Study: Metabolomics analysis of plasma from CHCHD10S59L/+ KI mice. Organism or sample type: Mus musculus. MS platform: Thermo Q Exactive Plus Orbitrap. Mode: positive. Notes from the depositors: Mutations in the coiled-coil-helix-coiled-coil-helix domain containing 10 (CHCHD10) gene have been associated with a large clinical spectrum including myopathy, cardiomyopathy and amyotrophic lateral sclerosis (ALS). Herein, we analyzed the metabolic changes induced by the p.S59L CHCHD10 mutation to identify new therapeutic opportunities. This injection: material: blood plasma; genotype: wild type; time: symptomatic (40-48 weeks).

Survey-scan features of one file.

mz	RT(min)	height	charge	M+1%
528.757	6.80	6.8e5	1	9
444.795	6.80	5.8e5	-	-
282.817	6.80	5.5e5	-	-
61.041	6.80	5.1e5	-	-
126.921	6.80	4.5e5	-	-
74.097	6.80	4.1e5	-	-
104.108	6.80	3.3e5	-	-
448.743	6.80	3.2e5	-	-
712.655	6.81	1.5e6	-	-
526.759	6.81	1.5e6	-	-
294.844	6.81	1.4e6	-	-
532.704	6.81	4.4e5	-	-
79.990	6.81	3.9e5	-	-
628.693	6.81	2.1e6	-	-
543.736	6.81	9.8e5	-	-
83.061	6.81	9.1e5	-	-
714.653	6.81	5.0e5	-	-
109.917	6.81	3.1e5	-	-
546.729	6.82	1.5e6	-	-
442.797	6.82	1.4e6	-	-
778.645	6.82	4.0e5	1	10
534.702	6.82	4.0e5	-	-
710.657	6.82	2.2e6	1	10
376.808	6.82	1.3e6	-	-
462.767	6.82	9.5e5	1	7
210.883	6.82	9.1e5	-	-
630.691	6.82	5.5e5	-	-
612.719	6.82	4.0e5	-	-
124.929	6.82	3.6e5	-	-
144.066	6.83	8.6e5	-	-
358.836	6.83	8.1e5	-	-
610.721	6.83	7.2e5	-	-
86.061	6.83	4.9e5	-	-
798.615	6.83	4.6e5	1	19
696.681	6.83	3.6e5	-	-
74.097	6.83	3.4e5	-	-
61.041	6.84	5.4e5	-	-
578.206	6.84	3.5e5	-	-
694.683	6.84	5.2e5	1	10
502.294	6.85	1.2e6	1	23
188.069	6.85	5.2e5	-	-
828.532	6.85	4.2e5	-	-
790.577	6.85	5.8e5	1	40
83.061	6.85	7.6e5	-	-
540.250	6.86	6.3e5	1	34
838.634	6.86	1.3e6	1	49
520.281	6.87	4.9e5	1	28
258.900	6.87	3.6e5	-	-
276.872	6.88	8.4e5	-	-
804.531	6.88	4.9e5	1	51
264.845	6.88	4.4e5	-	-
510.785	6.88	3.4e5	-	-
426.823	6.88	3.0e5	-	-
86.061	6.89	5.6e5	-	-
122.939	6.89	3.9e5	-	-
125.000	6.89	6.1e5	-	-
61.041	6.89	5.2e5	-	-
98.985	6.89	5.1e5	-	-
818.608	6.90	9.7e5	1	47
482.326	6.90	9.4e5	-	-
824.619	6.90	1.5e6	1	54
766.578	6.90	1.5e6	1	48
820.623	6.90	6.2e5	1	56
868.528	6.91	8.8e5	1	53
518.266	6.91	4.5e5	1	25
409.284	6.91	4.5e5	-	-
481.313	6.91	3.6e5	-	-
862.574	6.91	3.5e5	1	62
822.637	6.91	3.4e5	-	-
114.032	6.91	5.1e5	-	-
114.893	6.92	1.1e6	-	-
264.845	6.92	1.1e6	-	-
125.000	6.92	7.5e5	-	-
258.900	6.92	7.2e5	-	-
104.108	6.92	4.6e5	-	-
510.785	6.92	4.1e5	-	-
426.823	6.92	3.0e5	-	-
371.328	6.92	3.0e5	-	-
225.971	6.92	1.8e6	-	-
151.144	6.92	7.2e5	-	-
86.061	6.92	6.0e5	-	-
480.310	6.93	1.3e6	-	-
376.201	6.93	5.1e5	-	-
61.041	6.93	5.0e5	-	-
338.245	6.93	8.1e5	-	-
98.985	6.93	7.3e5	-	-
151.062	6.93	3.0e5	-	-
818.571	6.93	4.7e5	1	64
858.543	6.94	3.1e5	1	50
820.587	6.94	2.0e6	1	52
83.061	6.94	1.1e6	-	-
98.985	6.95	1.1e6	-	-
104.053	6.95	7.7e5	-	-
133.032	6.96	1.1e6	-	-
88.076	6.96	1.0e6	-	-
152.054	6.96	3.5e5	-	-
796.622	6.96	1.6e6	1	39
842.514	6.96	5.7e5	-	-
516.250	6.97	6.1e5	-	-
125.000	6.97	1.7e6	-	-
828.554	6.98	1.9e6	1	58
98.985	6.98	1.4e6	-	-
793.596	6.99	1.8e6	-	-
830.558	6.99	6.4e5	-	-
834.546	6.99	4.8e5	1	74
843.516	6.99	3.4e5	-	-
842.663	6.99	3.2e5	1	63
794.571	7.00	9.5e5	1	53
106.087	7.00	1.6e6	-	-
840.649	7.00	7.0e5	1	56
831.561	7.01	3.0e5	-	-
826.634	7.01	4.8e5	1	53
125.000	7.01	1.8e6	-	-
793.560	7.01	6.4e5	-	-
824.536	7.01	4.7e5	-	-
116.071	7.02	2.4e6	-	-
98.985	7.03	1.5e6	-	-
147.085	7.03	5.1e5	-	-
792.556	7.03	1.4e6	-	-
847.548	7.03	5.5e5	-	-
783.141	7.03	3.6e5	1	45
106.087	7.04	1.7e6	1	8
149.100	7.04	1.0e6	-	-
61.041	7.04	6.5e5	-	-
826.598	7.04	5.3e5	1	49
217.108	7.04	3.2e5	-	-
781.986	7.04	3.0e5	1	61
118.087	7.05	2.2e6	1	8
492.250	7.05	3.7e5	-	-
83.061	7.05	1.1e6	-	-
800.655	7.05	4.8e5	1	78
88.076	7.05	1.1e6	-	-
237.087	7.05	7.1e5	-	-
802.539	7.05	4.5e5	1	47
817.651	7.06	1.0e6	-	-
263.097	7.06	7.9e5	1	20
452.278	7.06	3.2e5	-	-
778.541	7.06	1.3e6	1	42
766.578	7.06	6.5e5	1	54
74.061	7.06	4.8e5	-	-
838.575	7.07	8.5e5	-	-
853.592	7.07	3.5e5	1	47
768.557	7.08	1.4e6	1	43
742.578	7.08	1.3e6	1	56
834.588	7.08	1.6e6	1	42
832.571	7.09	6.3e5	-	-
839.578	7.09	4.9e5	1	74
827.572	7.09	1.1e6	-	-
173.092	7.09	4.3e5	-	-
816.573	7.10	2.9e5	-	-
287.197	7.10	3.3e5	-	-
192.069	7.11	4.8e5	-	-
833.576	7.11	4.7e5	-	-
151.116	7.11	8.4e5	-	-
828.574	7.11	4.7e5	-	-
787.200	7.11	3.5e5	1	62
144.066	7.12	1.9e6	-	-
798.566	7.12	9.0e5	1	39
112.076	7.12	7.3e5	-	-
160.061	7.12	3.3e5	-	-
791.627	7.12	1.5e6	-	-
158.118	7.12	4.4e5	-	-
786.025	7.14	4.6e5	-	-
815.564	7.14	3.3e5	-	-
827.564	7.14	7.0e5	-	-
58.065	7.14	3.9e5	-	-
773.626	7.15	5.7e5	1	53
770.609	7.15	1.0e6	1	58
177.095	7.16	3.0e5	-	-
807.560	7.17	1.5e6	-	-
102.092	7.17	4.2e5	-	-
282.280	7.17	3.8e5	-	-
755.545	7.17	3.0e5	-	-
343.296	7.17	1.2e6	1	28
810.545	7.17	8.3e5	-	-
812.548	7.17	6.9e5	-	-
166.087	7.17	5.4e5	-	-
73.029	7.17	3.3e5	-	-
171.149	7.18	5.9e5	-	-
794.511	7.18	1.2e6	1	56
58.065	7.18	3.4e5	-	-
215.085	7.18	3.5e5	-	-
718.576	7.19	3.2e5	-	-
179.111	7.20	1.8e6	-	-
140.011	7.20	4.3e5	-	-
801.547	7.20	4.2e5	-	-
192.139	7.21	3.2e5	-	-
174.076	7.21	7.9e5	-	-
758.034	7.21	5.8e5	1	55
207.106	7.21	5.7e5	-	-
58.065	7.21	5.1e5	-	-
856.572	7.21	3.5e5	-	-
172.133	7.22	7.7e5	-	-
86.096	7.22	3.9e5	-	-
60.081	7.22	2.9e5	-	-
86.061	7.22	6.8e5	-	-
162.076	7.22	1.6e6	-	-
147.085	7.22	6.7e5	-	-
149.101	7.23	1.5e6	-	-
104.108	7.23	5.1e5	-	-
391.285	7.23	4.2e5	-	-
155.107	7.23	3.7e5	-	-
759.124	7.23	1.1e6	1	46
758.003	7.23	6.0e5	-	-
166.063	7.23	4.1e5	-	-
761.142	7.23	3.5e5	-	-
144.102	7.23	3.3e5	-	-
820.551	7.24	1.4e6	-	-
740.682	7.24	4.3e5	-	-
824.582	7.24	9.0e5	1	44
866.592	7.24	3.1e5	-	-
144.066	7.25	1.9e6	-	-
826.599	7.25	9.7e5	1	55
822.604	7.25	6.3e5	1	44
742.577	7.25	3.4e5	-	-
118.087	7.26	2.1e6	-	-
821.555	7.26	8.8e5	-	-
856.573	7.26	6.3e5	1	55
830.593	7.26	4.8e5	1	49
814.598	7.26	4.7e5	1	70
778.538	7.26	4.2e5	1	52
784.526	7.26	3.6e5	-	-
810.531	7.26	3.4e5	-	-
83.061	7.26	1.4e6	-	-
804.605	7.26	8.9e5	-	-
426.810	7.26	4.4e5	-	-
755.543	7.26	4.1e5	-	-
864.515	7.26	4.1e5	-	-
427.818	7.26	3.1e5	-	-
842.593	7.26	7.4e5	1	48
840.578	7.26	5.8e5	-	-
782.514	7.27	6.6e5	1	56
74.097	7.27	5.4e5	-	-
718.577	7.27	7.7e5	1	54
836.548	7.27	3.9e5	1	63
822.567	7.28	2.3e6	1	46
754.540	7.28	8.9e5	-	-
74.097	7.28	4.7e5	-	-
838.537	7.29	1.2e6	1	45
854.531	7.29	1.1e6	1	47
72.082	7.29	6.6e5	-	-
402.782	7.29	4.0e5	2	53
836.518	7.29	6.9e5	1	43
400.795	7.29	6.7e5	2	60
768.497	7.29	6.3e5	1	41
125.000	7.30	6.8e5	-	-
772.526	7.30	2.2e6	1	41
797.557	7.30	1.6e6	-	-
61.041	7.30	4.7e5	-	-
858.588	7.30	3.5e5	-	-
399.787	7.31	3.3e5	-	-
355.203	7.31	3.1e5	1	29
852.515	7.31	2.9e5	-	-
812.551	7.33	2.4e6	1	50
776.578	7.33	2.2e6	1	35
720.592	7.33	1.6e6	1	41
720.556	7.33	1.0e6	1	48
74.097	7.33	5.9e5	-	-
61.041	7.33	5.1e5	-	-
786.567	7.34	9.7e5	1	43
802.562	7.34	7.7e5	1	60
840.548	7.34	3.8e5	-	-
784.551	7.34	3.1e5	1	60
838.565	7.34	1.1e6	1	57
413.803	7.34	8.3e5	2	46
72.082	7.34	7.6e5	-	-
74.097	7.34	6.0e5	-	-
112.896	7.35	6.8e5	-	-
780.520	7.35	3.8e5	1	46
392.797	7.35	2.0e6	2	52
112.896	7.36	7.3e5	-	-
122.925	7.36	6.3e5	-	-
125.000	7.36	3.8e5	-	-
86.097	7.36	3.0e5	-	-
391.789	7.37	7.4e5	2	55
98.985	7.37	3.5e5	-	-
138.055	7.37	6.4e5	1	8
852.544	7.37	4.2e5	1	56
802.525	7.37	3.1e5	-	-
387.281	7.38	4.4e5	-	-
706.540	7.38	1.9e6	1	41
776.619	7.38	3.7e5	1	41
125.000	7.38	3.6e5	-	-
806.557	7.38	3.6e5	1	33
390.782	7.38	3.4e5	-	-
770.536	7.38	1.8e6	1	48
386.779	7.39	1.1e6	-	-
98.985	7.39	4.0e5	-	-
794.534	7.39	1.9e6	1	53
810.532	7.39	1.1e6	1	57
120.102	7.39	5.3e5	-	-
170.118	7.40	7.5e5	1	11
188.069	7.40	4.1e5	-	-
114.092	7.41	5.6e5	-	-
172.095	7.41	1.7e6	1	7
363.206	7.41	4.2e5	-	-
325.249	7.41	3.9e5	-	-
810.604	7.41	3.5e5	1	42
808.586	7.41	3.2e5	1	51
210.111	7.41	3.1e5	-	-
781.557	7.41	3.0e5	-	-
830.557	7.42	2.0e6	1	42
786.531	7.42	1.8e6	1	50
567.238	7.42	6.1e5	-	-
61.041	7.42	4.7e5	-	-
132.102	7.42	2.5e6	-	-
86.909	7.44	4.4e5	-	-
758.535	7.44	3.9e5	1	49
756.556	7.44	1.7e6	1	46
379.785	7.44	4.6e5	2	23
812.518	7.46	1.6e6	1	43
752.489	7.46	6.7e5	1	52
84.912	7.46	1.2e6	-	-
86.909	7.46	4.7e5	-	-
840.578	7.48	7.4e5	1	45
777.586	7.48	6.4e5	1	27
746.535	7.48	3.2e5	1	55
836.547	7.48	3.2e5	-	-
246.171	7.48	1.3e6	-	-
418.314	7.48	3.0e5	2	45
856.545	7.49	4.4e5	-	-
102.092	7.51	2.3e6	-	-
96.922	7.51	3.4e5	-	-
112.896	7.51	7.8e5	-	-
86.061	7.52	5.9e5	-	-
74.061	7.53	3.2e5	-	-
748.515	7.53	5.6e5	1	48
321.218	7.53	6.2e5	1	25
273.218	7.56	1.2e6	1	15
826.528	7.56	4.9e5	1	50
804.578	7.56	4.0e5	1	47
178.024	7.57	5.3e5	-	-
73.085	7.57	1.6e6	-	-
86.097	7.57	3.9e5	-	-
162.050	7.57	9.3e5	-	-
106.087	7.58	1.7e6	-	-
730.467	7.58	2.9e5	1	52
804.540	7.58	8.6e5	-	-
852.544	7.58	4.0e5	1	51
96.081	7.58	3.4e5	-	-
842.524	7.59	3.3e5	1	47
805.544	7.60	4.4e5	-	-
650.478	7.60	3.9e5	-	-
404.298	7.60	5.0e5	1	15
750.603	7.60	3.5e5	1	50
386.779	7.61	4.5e5	2	48
812.545	7.62	2.4e6	1	51
567.239	7.62	2.1e6	1	29
806.555	7.62	5.8e5	1	55
496.318	7.62	4.6e5	1	38
518.300	7.62	3.1e5	1	37
83.061	7.63	2.0e6	-	-
802.526	7.63	9.2e5	1	46
832.571	7.63	5.9e5	1	54
86.097	7.64	1.9e6	1	7
856.574	7.65	5.0e5	-	-
854.558	7.65	3.0e5	-	-
720.484	7.67	1.2e6	1	45
712.457	7.67	6.1e5	1	44
226.952	7.67	4.5e5	-	-
242.926	7.67	3.4e5	-	-
380.257	7.68	5.2e5	-	-
746.499	7.69	6.4e5	1	41
70.066	7.69	3.9e5	-	-
219.015	7.71	2.9e5	-	-
131.082	7.72	1.7e6	1	6
714.473	7.72	1.1e6	1	40
732.484	7.72	5.3e5	1	44
622.446	7.73	8.6e5	1	38
692.452	7.74	6.7e5	1	40
484.316	7.74	1.2e6	-	-
500.290	7.74	5.9e5	-	-
834.588	7.74	4.3e5	1	44
756.484	7.75	3.1e5	1	47
84.082	7.75	2.9e5	-	-
120.102	7.76	3.9e5	-	-
485.319	7.76	3.3e5	1	19
462.334	7.77	8.2e5	-	-
716.488	7.77	5.7e5	1	46
726.473	7.77	4.5e5	1	41
734.499	7.77	2.9e5	1	42
828.543	7.79	2.0e6	1	47
746.439	7.79	3.2e5	-	-
730.466	7.80	4.2e5	-	-
567.239	7.81	7.3e5	-	-
704.488	7.82	1.3e6	1	36
374.208	7.82	1.2e6	1	19
702.473	7.82	6.5e5	-	-
728.488	7.82	6.1e5	1	43
74.061	7.82	3.3e5	-	-
718.468	7.84	1.4e6	1	43
282.120	7.84	1.4e6	1	13
706.468	7.84	6.0e5	-	-
240.102	7.85	4.2e5	-	-
678.437	7.86	5.1e5	1	38
690.436	7.87	4.0e5	1	44
704.452	7.89	1.3e6	1	40
686.442	7.89	1.9e6	1	39
61.041	7.89	4.7e5	-	-
744.484	7.89	4.5e5	1	54
